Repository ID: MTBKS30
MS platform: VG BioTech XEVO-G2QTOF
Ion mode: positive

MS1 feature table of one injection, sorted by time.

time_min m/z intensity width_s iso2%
11.12 654.261 7.4e2 18 -
11.12 1244.565 6.7e2 6 -
11.12 669.255 6.6e2 12 -
11.12 659.233 6.2e2 10 -
11.12 703.252 2.0e2 12 -
11.12 701.290 1.8e2 15 -
11.12 675.262 1.5e2 15 -
11.15 146.980 3.4e2 27 -
11.15 673.255 3.2e2 15 -
11.15 227.180 2.4e2 15 -
11.15 354.401 1.8e2 12 -
11.17 643.293 3.1e2 15 -
11.17 672.516 1.5e2 15 -
11.20 642.272 8.0e2 11 -
11.20 296.132 2.3e2 14 -
11.20 675.285 2.3e2 10 -
11.24 245.117 4.3e2 12 -
11.24 605.400 2.1e2 10 -
11.24 236.143 2.0e2 43 -
11.24 142.097 1.9e2 22 -
11.24 241.160 1.6e2 23 -
11.26 130.159 4.3e2 24 -
11.28 171.147 3.6e2 17 -
11.28 198.152 2.6e2 13 -
11.30 184.132 4.6e2 11 -
11.30 339.338 2.6e2 20 -
11.30 124.112 1.6e2 15 -
11.32 158.117 7.9e2 16 -
11.32 227.184 2.6e2 7 -
11.32 212.122 1.4e2 14 -
11.36 202.180 4.2e2 24 -
11.36 200.130 3.3e2 17 -
11.36 254.154 3.0e2 17 -
11.36 198.146 3.0e2 14 -
11.36 124.087 2.3e2 30 -
11.36 70.064 2.1e2 22 -
11.36 284.325 1.6e2 14 -
11.38 671.273 5.8e2 12 -
11.38 608.236 5.7e2 13 -
11.38 656.295 4.8e2 12 -
11.38 212.164 2.2e2 27 -
11.38 182.194 2.0e2 19 -
11.38 689.281 1.5e2 11 -
11.40 638.263 6.7e2 13 -
11.40 673.285 5.0e2 8 -
11.40 609.254 3.8e2 12 -
11.40 672.290 1.6e2 9 -
11.45 639.319 5.1e2 9 -
11.45 677.237 2.9e2 9 -
11.51 985.645 6.9e2 15 -
11.51 430.241 6.3e2 4 -
11.51 146.977 3.6e2 7 -
11.51 541.203 2.1e2 8 -
11.51 355.414 1.9e2 14 -
11.53 534.316 5.7e2 9 -
11.53 501.840 5.0e2 4 -
11.53 235.183 3.6e2 14 -
11.53 409.270 3.0e2 5 -
11.53 468.284 3.0e2 10 -
11.53 943.625 2.7e2 10 -
11.53 365.164 1.8e2 8 -
11.54 744.584 6.3e2 7 -
11.54 143.125 3.9e2 21 -
11.54 788.605 3.8e2 11 -
11.54 254.149 2.9e2 8 -
11.54 479.831 2.8e2 9 -
11.54 200.128 2.1e2 12 -
11.54 140.107 1.9e2 24 -
11.54 469.276 1.8e2 6 -
11.54 279.098 1.7e2 10 -
11.56 656.532 7.4e2 6 -
11.56 633.429 7.3e2 13 -
11.56 700.557 6.7e2 7 -
11.56 490.290 6.6e2 7 -
11.56 899.592 3.3e2 10 -
11.56 811.514 2.2e2 9 -
11.56 613.512 1.8e2 6 -
11.56 399.197 1.6e2 8 -
11.58 634.440 8.1e2 8 -
11.58 854.558 6.0e2 8 -
11.58 468.276 3.0e2 10 -
11.58 787.455 2.4e2 7 -
11.58 744.569 2.2e2 9 -
11.58 363.157 2.2e2 24 -
11.58 552.478 1.5e2 9 -
11.58 833.627 1.3e2 10 -
11.62 546.392 4.8e2 4 -
11.62 335.197 3.7e2 11 -
11.62 591.410 3.3e2 8 -
11.63 457.328 7.9e2 7 -
11.63 501.363 5.3e2 8 -
11.63 788.617 2.9e2 5 -
11.63 590.421 2.3e2 8 -
11.63 480.421 1.7e2 12 -
11.65 233.079 2.0e2 10 -
11.66 234.964 2.4e2 11 -
11.66 646.245 1.7e2 14 -
11.66 170.097 1.5e2 11 -
11.67 171.148 4.0e2 23 -
11.67 198.148 3.5e2 9 -
